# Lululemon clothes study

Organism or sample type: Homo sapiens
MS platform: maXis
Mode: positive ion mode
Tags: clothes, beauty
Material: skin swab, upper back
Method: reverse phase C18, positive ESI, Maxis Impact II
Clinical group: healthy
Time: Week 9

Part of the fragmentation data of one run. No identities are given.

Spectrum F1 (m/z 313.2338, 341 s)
#1 313.233=999
#2 296.257=237
#3 295.141=266
#4 279.226=237
#5 268.262=237
#6 221.070=244
#7 217.079=311
#8 203.114=274
#9 168.115=266
#10 166.059=229
#11 149.062=555
#12 139.076=266
#13 121.065=259
#14 95.084=244

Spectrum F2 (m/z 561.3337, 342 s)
#1 559.324=999
#2 554.324=436
#3 544.368=381
#4 524.344=309
#5 448.277=300
#6 346.134=309
#7 345.205=500
#8 344.199=318
#9 320.192=309
#10 280.076=318
#11 220.090=318
#12 191.117=318
#13 173.118=309
#14 167.105=291

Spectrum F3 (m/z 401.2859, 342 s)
#1 401.288=999
#2 383.052=192
#3 377.174=269
#4 367.220=205
#5 345.145=173
#6 329.232=205
#7 327.654=192
#8 326.250=179
#9 253.192=186
#10 251.203=179
#11 203.995=173
#12 179.146=211
#13 115.080=186
#14 95.051=211

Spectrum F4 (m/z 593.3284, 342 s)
#1 593.330=999
#2 591.348=555
#3 506.222=282
#4 377.191=324
#5 334.175=324
#6 276.135=290
#7 275.125=580
#8 274.139=282
#9 243.209=333
#10 207.102=341
#11 175.078=324
#12 156.116=401
#13 153.071=350
#14 125.132=350

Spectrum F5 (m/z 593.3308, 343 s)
#1 593.335=866
#2 591.342=546
#3 449.222=250
#4 439.108=258
#5 425.190=273
#6 421.273=351
#7 404.265=297
#8 371.157=250
#9 291.157=304
#10 287.119=258
#11 275.127=999
#12 261.115=297
#13 243.091=250
#14 175.073=421

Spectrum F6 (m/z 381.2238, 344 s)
#1 381.223=999
#2 379.235=330
#3 371.199=143
#4 366.190=148
#5 363.260=226
#6 301.176=143
#7 299.168=157
#8 259.066=143
#9 233.208=138
#10 155.070=138
#11 145.098=138
#12 141.129=157
#13 133.081=138
#14 121.148=162

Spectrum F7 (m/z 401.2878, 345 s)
#1 401.287=999
#2 390.202=283
#3 385.304=208
#4 365.264=208
#5 339.199=225
#6 334.819=341
#7 320.142=241
#8 229.145=200
#9 165.113=200
#10 161.132=291
#11 157.085=216
#12 141.054=216
#13 119.077=275
#14 114.055=233

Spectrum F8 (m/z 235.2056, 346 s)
#1 228.961=280
#2 218.196=453
#3 217.196=999
#4 217.060=253
#5 209.191=426
#6 199.135=359
#7 175.152=306
#8 163.131=359
#9 121.106=306
#10 119.086=466
#11 109.095=280
#12 92.058=346
#13 81.067=413

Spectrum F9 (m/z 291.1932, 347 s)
#1 289.141=260
#2 275.233=356
#3 275.201=999
#4 275.153=205
#5 259.159=274
#6 257.140=192
#7 255.228=287
#8 245.073=452
#9 230.114=452
#10 201.164=329
#11 180.147=356
#12 134.091=452
#13 121.098=356

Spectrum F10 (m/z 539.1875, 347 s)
#1 539.189=999
#2 537.324=107
#3 537.309=142
#4 531.332=83
#5 459.355=72
#6 341.103=76
#7 294.123=102
#8 289.107=83
#9 257.140=81
#10 245.132=81
#11 183.016=79
#12 105.068=70
#13 97.072=105
#14 93.072=70

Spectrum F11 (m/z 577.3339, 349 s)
#1 577.332=999
#2 536.255=250
#3 361.195=431
#4 311.191=265
#5 275.125=522
#6 272.151=310
#7 261.299=318
#8 251.134=242
#9 227.139=265
#10 195.120=250
#11 193.125=242
#12 165.088=303
#13 163.075=257
#14 153.054=235

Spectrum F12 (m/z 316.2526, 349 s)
#1 316.254=677
#2 299.251=239
#3 297.174=264
#4 236.205=256
#5 224.121=256
#6 217.196=206
#7 207.111=314
#8 204.181=239
#9 179.072=215
#10 155.851=264
#11 153.086=206
#12 149.060=652
#13 106.051=999
#14 105.864=231

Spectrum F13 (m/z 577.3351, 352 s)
#1 577.332=999
#2 575.326=323
#3 539.364=243
#4 494.228=237
#5 379.206=231
#6 373.217=196
#7 361.202=294
#8 275.130=277
#9 269.167=196
#10 261.144=399
#11 211.093=196
#12 209.044=225
#13 157.121=185
#14 146.081=185

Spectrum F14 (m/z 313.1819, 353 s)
#1 299.062=749
#2 295.176=699
#3 250.235=699
#4 186.030=774
#5 171.099=849
#6 149.061=849
#7 144.069=699
#8 137.137=774
#9 131.090=999
#10 125.055=674
#11 123.079=824
#12 118.086=849
#13 117.050=699
#14 96.087=724

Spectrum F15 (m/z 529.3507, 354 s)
#1 529.352=999
#2 527.325=470
#3 521.713=290
#4 511.386=376
#5 499.355=290
#6 498.346=333
#7 473.314=435
#8 449.281=290
#9 383.198=333
#10 233.154=427
#11 217.143=316
#12 141.163=333
#13 133.087=299
#14 111.076=324

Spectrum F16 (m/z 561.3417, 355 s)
#1 561.344=999
#2 558.449=336
#3 394.190=310
#4 381.219=396
#5 347.217=284
#6 345.201=431
#7 324.200=284
#8 311.096=301
#9 303.209=344
#10 281.144=336
#11 245.142=284
#12 235.144=276
#13 193.117=370
#14 167.104=362

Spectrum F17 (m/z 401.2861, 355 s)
#1 401.288=999
#2 382.308=86
#3 343.095=73
#4 321.259=70
#5 320.196=67
#6 296.290=184
#7 223.203=89
#8 191.044=76
#9 175.149=78
#10 156.114=84
#11 121.063=70
#12 107.070=119
#13 99.079=70
#14 95.085=86

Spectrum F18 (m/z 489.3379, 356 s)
#1 489.338=999
#2 487.306=98
#3 471.351=117
#4 273.111=88
#5 251.200=85
#6 234.198=85
#7 233.160=88
#8 217.110=85
#9 161.102=88
#10 147.125=88
#11 127.042=106
#12 125.099=93
#13 111.118=96
#14 101.091=109

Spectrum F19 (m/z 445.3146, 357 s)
#1 445.311=999
#2 443.316=183
#3 443.274=148
#4 443.215=166
#5 428.110=183
#6 405.153=160
#7 386.126=377
#8 367.101=200
#9 353.198=148
#10 213.129=205
#11 153.165=171
#12 147.116=154
#13 135.122=228
#14 97.105=234

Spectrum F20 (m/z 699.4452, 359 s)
#1 699.443=999
#2 697.435=265
#3 696.392=133
#4 556.752=115
#5 512.339=119
#6 511.342=238
#7 493.327=150
#8 429.302=196
#9 355.219=126
#10 333.200=119
#11 311.205=122
#12 306.132=115
#13 228.142=112
#14 95.094=140

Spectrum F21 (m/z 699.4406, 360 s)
#1 699.444=999
#2 697.376=200
#3 663.404=190
#4 650.810=224
#5 511.337=252
#6 506.948=162
#7 502.144=166
#8 423.160=162
#9 411.210=162
#10 375.208=224
#11 347.176=176
#12 337.200=171
#13 265.124=190
#14 137.057=266

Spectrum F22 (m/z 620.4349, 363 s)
#1 620.433=999
#2 603.408=822
#3 491.292=269
#4 453.237=284
#5 366.137=254
#6 323.243=246
#7 285.108=269
#8 277.210=615
#9 179.189=338
#10 177.113=553
#11 177.089=315
#12 169.098=246
#13 121.074=277
#14 90.063=315

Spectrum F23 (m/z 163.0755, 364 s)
#1 163.073=999
#2 135.025=93
#3 134.103=102
#4 105.033=658
#5 104.974=126

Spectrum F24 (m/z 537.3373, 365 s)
#1 537.341=999
#2 535.311=105
#3 517.364=111
#4 505.381=98
#5 365.140=138
#6 323.229=101
#7 315.182=120
#8 229.124=123
#9 215.184=108
#10 207.131=101
#11 167.108=105
#12 161.052=89
#13 143.107=166
#14 137.064=117

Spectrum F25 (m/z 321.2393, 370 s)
#1 321.242=999
#2 319.231=310
#3 259.194=250
#4 245.232=172
#5 231.169=198
#6 161.135=146
#7 159.117=224
#8 155.145=215
#9 147.087=370
#10 137.097=207
#11 134.094=241
#12 107.088=215
#13 107.072=267
#14 85.025=172

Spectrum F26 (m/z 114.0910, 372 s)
#1 114.092=999
#2 113.064=204

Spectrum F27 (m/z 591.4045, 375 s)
#1 591.406=999
#2 589.283=102
#3 588.442=127
#4 561.331=118
#5 456.346=102
#6 405.142=99
#7 299.123=118
#8 291.101=102
#9 235.139=99
#10 233.065=105
#11 226.158=105
#12 205.160=111
#13 123.043=140
#14 91.054=92

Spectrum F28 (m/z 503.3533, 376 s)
#1 503.356=999
#2 501.350=116
#3 470.307=113
#4 423.291=104
#5 413.227=97
#6 407.338=132
#7 287.163=97
#8 242.142=151
#9 235.168=97
#10 225.123=119
#11 209.121=97
#12 165.095=170
#13 133.085=151
#14 89.062=94

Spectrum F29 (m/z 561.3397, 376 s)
#1 561.344=999
#2 559.322=363
#3 504.315=233
#4 482.408=233
#5 319.185=219
#6 304.281=246
#7 295.689=233
#8 287.149=226
#9 275.090=226
#10 259.108=260
#11 201.144=219
#12 191.105=233
#13 190.052=233
#14 109.101=267

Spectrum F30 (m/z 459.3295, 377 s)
#1 459.331=999
#2 425.273=92
#3 423.306=133
#4 380.331=98
#5 371.012=95
#6 366.152=114
#7 324.193=92
#8 314.223=92
#9 199.096=95
#10 168.129=95
#11 147.116=101
#12 147.082=130
#13 112.121=98
#14 107.087=105

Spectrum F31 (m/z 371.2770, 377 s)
#1 371.276=999
#2 369.223=388
#3 354.270=423
#4 335.291=364
#5 328.131=435
#6 313.257=294
#7 299.262=341
#8 262.007=306
#9 189.103=376
#10 181.052=306
#11 155.145=329
#12 129.055=423
#13 104.064=282
#14 93.068=341

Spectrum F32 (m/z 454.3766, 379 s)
#1 437.344=942
#2 437.195=942
#3 337.219=742
#4 295.193=942
#5 291.156=742
#6 287.241=799
#7 283.175=799
#8 253.123=771
#9 246.228=856
#10 183.099=828
#11 177.110=913
#12 137.099=771
#13 117.094=999
#14 109.105=742

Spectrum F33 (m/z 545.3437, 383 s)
#1 545.347=999
#2 543.320=354
#3 520.181=219
#4 463.269=226
#5 458.826=354
#6 343.228=477
#7 329.205=271
#8 287.199=226
#9 261.113=219
#10 209.125=213
#11 207.136=206
#12 193.159=206
#13 149.140=245
#14 138.092=219

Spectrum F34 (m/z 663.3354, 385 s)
#1 663.338=999
#2 661.421=149
#3 661.297=135
#4 648.376=125
#5 598.827=121
#6 589.410=125
#7 543.389=236
#8 473.361=142
#9 425.354=121
#10 399.303=139
#11 319.242=128
#12 262.265=128
#13 247.203=121
#14 231.136=139

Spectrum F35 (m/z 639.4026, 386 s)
#1 639.409=999
#2 637.889=63
#3 629.862=67
#4 561.392=63
#5 556.479=67
#6 400.307=63
#7 398.241=65
#8 388.148=65
#9 310.149=76
#10 255.174=65
#11 229.163=72
#12 228.169=63
#13 184.073=88
#14 177.073=65

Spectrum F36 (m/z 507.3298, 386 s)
#1 507.332=999
#2 505.319=126
#3 472.333=97
#4 378.243=94
#5 289.232=94
#6 288.034=94
#7 271.199=109
#8 235.159=91
#9 235.128=100
#10 165.108=103
#11 151.133=100
#12 143.106=165
#13 123.116=176
#14 93.070=103

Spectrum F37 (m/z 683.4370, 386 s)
#1 683.433=999
#2 681.433=661
#3 648.475=208
#4 524.316=208
#5 355.177=253
#6 303.139=324
#7 271.157=195
#8 264.129=208
#9 249.313=208
#10 222.130=195
#11 221.137=234
#12 196.123=201
#13 165.134=253
#14 163.065=201

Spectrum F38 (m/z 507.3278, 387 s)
#1 507.330=999
#2 489.366=91
#3 265.196=74
#4 262.104=77
#5 229.206=77
#6 225.109=88
#7 208.181=70
#8 199.158=86
#9 173.131=84
#10 157.101=81
#11 147.118=72
#12 143.107=95
#13 123.118=79
#14 85.098=70

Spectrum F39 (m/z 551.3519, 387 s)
#1 551.356=999
#2 549.367=132
#3 541.822=106
#4 537.491=109
#5 512.357=78
#6 511.353=80
#7 481.206=86
#8 475.366=78
#9 473.247=78
#10 465.250=132
#11 351.121=109
#12 227.127=83
#13 215.126=78
#14 89.064=114

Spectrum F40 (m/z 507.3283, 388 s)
#1 507.329=999
#2 501.855=72
#3 468.289=74
#4 435.242=70
#5 421.226=74
#6 225.115=83
#7 221.146=68
#8 201.125=83
#9 175.131=68
#10 157.099=72
#11 143.110=81
#12 127.125=76
#13 119.088=76
#14 109.089=74

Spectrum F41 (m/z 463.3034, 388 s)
#1 463.303=999
#2 461.311=127
#3 443.174=63
#4 337.165=59
#5 329.149=68
#6 283.178=75
#7 251.169=66
#8 200.216=80
#9 177.108=61
#10 139.117=66
#11 135.115=59
#12 130.996=59
#13 99.048=78
#14 85.102=78

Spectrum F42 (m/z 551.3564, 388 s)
#1 551.351=999
#2 549.364=195
#3 549.332=195
#4 548.361=166
#5 540.992=125
#6 499.261=133
#7 473.333=129
#8 288.948=125
#9 243.160=136
#10 231.103=129
#11 213.074=133
#12 113.133=159
#13 89.060=122
#14 85.082=140

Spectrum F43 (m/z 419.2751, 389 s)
#1 419.276=999
#2 417.269=302
#3 417.184=167
#4 402.350=151
#5 387.004=173
#6 356.300=140
#7 318.204=162
#8 301.249=173
#9 299.082=140
#10 236.101=184
#11 235.092=173
#12 143.100=178
#13 133.102=146
#14 133.065=146

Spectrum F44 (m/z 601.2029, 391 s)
#1 601.207=999
#2 483.305=201
#3 482.260=184
#4 423.119=195
#5 415.252=339
#6 415.207=235
#7 381.098=431
#8 319.227=241
#9 249.118=184
#10 233.074=184
#11 225.171=207
#12 224.153=178
#13 155.106=212
#14 133.088=281

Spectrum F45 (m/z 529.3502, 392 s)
#1 529.349=999
#2 527.431=306
#3 527.317=405
#4 509.403=241
#5 471.308=300
#6 445.332=217
#7 415.202=194
#8 413.277=235
#9 403.239=194
#10 388.270=217
#11 333.186=194
#12 291.234=194
#13 205.129=259
#14 85.100=217

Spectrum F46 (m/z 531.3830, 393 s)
#1 531.384=999
#2 529.353=427
#3 513.390=112
#4 415.283=122
#5 413.258=179
#6 329.261=76
#7 280.163=74
#8 250.106=72
#9 227.136=83
#10 217.155=74
#11 199.138=76
#12 165.080=83
#13 125.048=74
#14 85.104=83

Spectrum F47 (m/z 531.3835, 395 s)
#1 531.387=999
#2 529.345=133
#3 427.238=67
#4 386.706=63
#5 371.200=69
#6 301.281=65
#7 279.238=59
#8 276.075=65
#9 245.139=63
#10 238.165=81
#11 227.088=63
#12 192.106=65
#13 177.110=69
#14 129.091=69

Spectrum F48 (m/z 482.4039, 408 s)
#1 466.380=417
#2 465.380=999
#3 465.321=166
#4 412.745=161
#5 283.175=237
#6 239.149=161
#7 231.160=134
#8 215.131=143
#9 191.157=139
#10 183.218=170
#11 177.113=197
#12 117.091=130
#13 99.113=157
#14 85.093=134

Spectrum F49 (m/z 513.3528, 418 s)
#1 513.355=999
#2 511.353=278
#3 502.796=193
#4 467.233=200
#5 455.306=214
#6 415.294=193
#7 411.302=221
#8 399.278=264
#9 397.247=193
#10 381.285=193
#11 251.039=185
#12 235.205=214
#13 233.123=193
#14 105.070=228

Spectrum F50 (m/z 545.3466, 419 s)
#1 545.340=999
#2 542.030=480
#3 485.281=402
#4 451.357=428
#5 333.196=454
#6 331.255=402
#7 329.208=740
#8 277.163=467
#9 250.998=493
#10 245.145=506
#11 221.140=571
#12 171.119=415
#13 145.089=506
#14 133.085=441

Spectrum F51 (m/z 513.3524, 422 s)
#1 513.349=999
#2 511.339=172
#3 503.314=158
#4 490.803=158
#5 413.009=130
#6 397.270=186
#7 307.251=139
#8 265.143=144
#9 249.140=130
#10 240.169=190
#11 215.090=181
#12 173.076=130
#13 115.074=135
#14 99.079=139

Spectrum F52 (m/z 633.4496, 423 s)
#1 633.455=999
#2 631.436=237
#3 623.447=252
#4 468.405=200
#5 321.228=207
#6 315.173=200
#7 311.247=244
#8 288.153=215
#9 287.237=244
#10 255.221=192
#11 228.127=215
#12 163.009=192
#13 133.086=252
#14 109.105=252

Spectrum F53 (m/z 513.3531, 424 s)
#1 513.352=999
#2 511.352=184
#3 511.319=138
#4 503.256=164
#5 495.355=149
#6 397.278=323
#7 387.250=143
#8 372.167=205
#9 362.253=159
#10 277.205=184
#11 265.153=149
#12 223.153=138
#13 221.116=179
#14 201.133=123

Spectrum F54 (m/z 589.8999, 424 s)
#1 589.902=999
#2 587.407=706
#3 574.336=551
#4 538.415=482
#5 433.949=551
#6 427.250=500
#7 374.769=620
#8 353.217=603
#9 347.128=465
#10 306.669=551
#11 295.703=620
#12 276.141=482
#13 133.090=534
#14 89.060=534

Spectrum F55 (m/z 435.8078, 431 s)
#1 427.297=500
#2 329.193=899
#3 284.067=485
#4 233.084=414
#5 232.130=542
#6 225.108=428
#7 210.122=442
#8 197.226=457
#9 151.097=514
#10 139.145=528
#11 127.152=428
#12 111.116=428
#13 89.056=999
#14 77.912=400

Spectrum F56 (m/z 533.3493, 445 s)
#1 533.345=999
#2 522.873=245
#3 511.951=184
#4 490.750=190
#5 472.382=208
#6 463.260=178
#7 409.213=190
#8 369.211=190
#9 291.152=178
#10 233.178=184
#11 175.128=288
#12 169.057=184
#13 133.086=300
#14 87.046=184

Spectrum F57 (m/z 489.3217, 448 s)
#1 489.319=999
#2 487.322=495
#3 482.274=264
#4 478.831=264
#5 351.695=296
#6 329.185=256
#7 315.736=320
#8 256.269=248
#9 239.142=256
#10 216.160=288
#11 210.116=304
#12 177.092=232
#13 133.088=240
#14 89.062=248

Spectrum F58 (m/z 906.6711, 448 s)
#1 906.680=999
#2 856.660=136
#3 696.059=119
#4 633.555=140
#5 523.301=164
#6 350.919=119
#7 299.297=173
#8 281.097=123
#9 221.135=173
#10 211.243=140
#11 134.089=132
#12 133.111=156
#13 133.085=382
#14 89.057=185

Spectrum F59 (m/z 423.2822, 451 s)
#1 423.286=999
#2 421.772=156
#3 421.265=150
#4 328.210=144
#5 307.677=217
#6 283.151=180
#7 254.131=175
#8 177.107=162
#9 175.128=156
#10 172.037=180
#11 155.182=217
#12 133.084=217
#13 127.150=138
#14 91.073=150

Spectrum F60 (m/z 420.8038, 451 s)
#1 409.249=792
#2 398.770=655
#3 377.209=500
#4 339.294=500
#5 333.197=482
#6 299.294=517
#7 283.176=637
#8 247.126=637
#9 241.145=568
#10 212.249=740
#11 175.146=568
#12 133.084=775
#13 113.140=689
#14 89.060=999

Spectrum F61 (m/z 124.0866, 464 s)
#1 124.086=999
#2 124.054=352
#3 123.924=229
#4 123.092=205

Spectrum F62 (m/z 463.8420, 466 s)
#1 429.281=469
#2 400.945=336
#3 370.268=336
#4 291.231=408
#5 273.188=326
#6 197.112=326
#7 193.128=336
#8 185.134=764
#9 174.153=612
#10 173.154=999
#11 117.101=418
#12 116.112=387
#13 115.113=367
#14 101.096=347

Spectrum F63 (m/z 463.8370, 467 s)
#1 455.819=381
#2 455.330=408
#3 430.302=408
#4 383.314=394
#5 359.265=368
#6 331.212=434
#7 186.135=500
#8 177.081=421
#9 174.153=394
#10 173.153=999
#11 117.092=657
#12 116.114=394
#13 115.112=868
#14 101.099=526

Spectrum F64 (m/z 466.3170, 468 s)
#1 466.322=999
#2 464.319=96
#3 460.662=104
#4 326.031=80
#5 239.146=91
#6 214.151=93
#7 198.125=83
#8 185.134=83
#9 175.137=110
#10 174.154=75
#11 173.150=96
#12 115.131=88
#13 115.109=93
#14 81.034=85

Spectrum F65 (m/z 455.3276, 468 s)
#1 453.305=259
#2 371.273=259
#3 369.253=250
#4 233.175=419
#5 203.149=294
#6 176.134=312
#7 175.133=446
#8 173.154=928
#9 118.969=268
#10 117.093=999
#11 116.944=250
#12 115.129=259
#13 115.112=660
#14 101.095=303

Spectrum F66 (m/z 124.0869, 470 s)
#1 124.087=999
#2 77.777=162

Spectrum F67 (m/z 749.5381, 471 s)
#1 749.540=999
#2 747.570=38
#3 746.596=95
#4 745.592=61
#5 744.426=39
#6 630.457=59
#7 397.268=42
#8 359.351=38
#9 349.212=46
#10 334.197=46
#11 261.083=38
#12 133.086=42
#13 117.090=36
#14 89.054=38

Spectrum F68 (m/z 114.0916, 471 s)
#1 114.094=999
#2 102.008=305

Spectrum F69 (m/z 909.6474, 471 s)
#1 909.643=999
#2 907.628=251
#3 896.868=154
#4 814.565=143
#5 749.547=195
#6 657.615=138
#7 619.380=190
#8 542.187=184
#9 513.381=133
#10 510.249=179
#11 469.306=133
#12 352.865=169
#13 337.112=138
#14 117.095=138

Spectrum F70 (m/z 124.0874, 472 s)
#1 124.087=999
#2 93.954=180

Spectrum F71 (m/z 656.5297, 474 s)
#1 656.529=999
#2 640.503=301
#3 639.498=270
#4 563.375=178
#5 447.294=311
#6 389.245=245
#7 331.211=173
#8 177.115=260
#9 175.130=326
#10 159.145=178
#11 137.108=194
#12 133.089=219
#13 117.088=184
#14 99.073=209

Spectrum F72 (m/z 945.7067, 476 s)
#1 943.999=314
#2 583.190=148
#3 367.297=144
#4 307.249=201
#5 289.228=140
#6 232.194=227
#7 231.196=305
#8 191.165=140
#9 189.144=135
#10 174.161=288
#11 173.154=999
#12 117.091=231
#13 116.076=135
#14 115.112=222

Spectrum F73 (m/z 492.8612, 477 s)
#1 484.339=870
#2 387.241=612
#3 350.263=532
#4 347.280=596
#5 301.225=532
#6 289.239=596
#7 272.203=548
#8 270.312=838
#9 243.185=564
#10 192.166=612
#11 117.089=870
#12 115.113=999
#13 101.101=612
#14 92.901=596

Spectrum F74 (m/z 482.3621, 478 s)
#1 407.293=274
#2 309.234=171
#3 307.249=188
#4 291.217=270
#5 233.175=551
#6 231.194=297
#7 175.134=788
#8 173.153=722
#9 118.094=204
#10 117.091=732
#11 116.115=264
#12 115.111=999
#13 101.099=237
#14 81.033=214

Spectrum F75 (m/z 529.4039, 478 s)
#1 529.407=999
#2 496.378=72
#3 496.338=94
#4 495.349=144
#5 487.737=72
#6 486.801=109
#7 466.033=106
#8 375.695=69
#9 327.064=106
#10 291.129=66
#11 233.184=69
#12 211.038=87
#13 208.926=78
#14 120.064=75

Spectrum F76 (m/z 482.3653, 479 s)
#1 429.283=149
#2 425.311=143
#3 407.306=152
#4 349.257=289
#5 289.230=137
#6 233.177=164
#7 231.196=334
#8 189.142=137
#9 175.131=594
#10 174.158=140
#11 173.154=999
#12 117.091=650
#13 116.118=137
#14 115.112=919

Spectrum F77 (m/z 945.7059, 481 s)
#1 945.718=203
#2 943.993=149
#3 695.540=149
#4 423.314=145
#5 353.285=167
#6 307.244=176
#7 249.205=163
#8 233.180=167
#9 231.195=199
#10 225.115=140
#11 193.084=145
#12 173.154=999
#13 117.091=267
#14 115.075=145

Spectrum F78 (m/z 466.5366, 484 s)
#1 466.530=999
#2 460.303=121
#3 447.322=128
#4 411.287=214
#5 370.698=128
#6 365.132=143
#7 267.152=164
#8 242.285=107
#9 133.086=136

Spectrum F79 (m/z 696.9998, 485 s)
#1 679.474=790
#2 661.938=813
#3 623.447=813
#4 590.030=906
#5 447.287=999
#6 389.251=883
#7 329.189=813
#8 291.248=883
#9 255.167=813
#10 186.119=743
#11 175.139=906
#12 115.076=859
#13 99.079=743
#14 97.103=743

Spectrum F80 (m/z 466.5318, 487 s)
#1 466.536=999
#2 464.512=73
#3 464.422=78
#4 452.351=84
#5 446.121=84
#6 443.220=73
#7 438.344=73
#8 314.958=78
#9 300.838=146
#10 267.148=146
#11 191.149=94
#12 179.007=125
#13 171.010=115
#14 162.907=167

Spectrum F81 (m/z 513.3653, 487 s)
#1 365.276=191
#2 313.193=186
#3 291.215=272
#4 233.174=281
#5 231.197=281
#6 189.155=164
#7 175.132=345
#8 173.185=223
#9 173.152=999
#10 118.092=227
#11 117.091=559
#12 115.111=917
#13 99.080=232
#14 81.032=300

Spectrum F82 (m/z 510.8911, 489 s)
#1 387.272=116
#2 301.221=147
#3 249.204=147
#4 233.176=196
#5 231.197=198
#6 175.132=599
#7 173.154=999
#8 118.095=165
#9 117.091=557
#10 116.115=178
#11 115.113=576
#12 115.074=295
#13 101.094=136
#14 81.030=163

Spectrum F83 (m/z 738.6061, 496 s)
#1 738.599=376
#2 734.991=190
#3 721.571=177
#4 645.431=137
#5 623.366=137
#6 577.458=203
#7 505.389=248
#8 433.340=203
#9 362.253=128
#10 289.233=270
#11 288.849=137
#12 233.172=146
#13 217.186=279
#14 145.122=999

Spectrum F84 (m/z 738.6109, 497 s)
#1 738.608=564
#2 736.486=287
#3 735.525=268
#4 726.588=259
#5 563.430=250
#6 309.224=259
#7 290.243=342
#8 289.238=435
#9 217.175=250
#10 209.199=259
#11 187.079=296
#12 157.099=278
#13 145.122=999
#14 117.092=259

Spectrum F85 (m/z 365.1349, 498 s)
#1 365.134=999
#2 363.224=206
#3 363.178=190
#4 362.932=149
#5 175.133=314
#6 115.112=248

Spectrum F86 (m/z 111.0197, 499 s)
#1 109.514=227
#2 109.453=179
#3 108.517=165
#4 101.512=255
#5 100.511=282
#6 99.513=999

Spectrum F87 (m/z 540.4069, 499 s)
#1 485.352=107
#2 429.290=150
#3 371.240=126
#4 291.217=125
#5 249.211=134
#6 233.175=484
#7 231.196=298
#8 176.135=107
#9 175.133=632
#10 174.154=117
#11 173.154=999
#12 117.092=903
#13 115.112=981
#14 81.031=195

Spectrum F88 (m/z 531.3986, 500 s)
#1 466.338=184
#2 233.176=421
#3 231.196=167
#4 176.128=173
#5 175.132=648
#6 173.154=524
#7 166.100=167
#8 119.101=162
#9 118.092=189
#10 117.091=804
#11 115.111=999
#12 101.094=286
#13 99.079=173
#14 97.099=173

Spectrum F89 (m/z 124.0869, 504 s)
#1 124.087=999
#2 123.096=177
#3 123.065=172

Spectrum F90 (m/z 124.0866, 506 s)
#1 124.087=999
#2 96.077=84

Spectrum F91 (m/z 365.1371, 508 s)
#1 365.139=999
#2 363.292=158
#3 330.201=175
#4 310.169=53
#5 309.167=105
#6 303.104=158
#7 298.256=166
#8 282.123=202
#9 249.080=193
#10 227.117=315
#11 190.901=228
#12 184.882=245
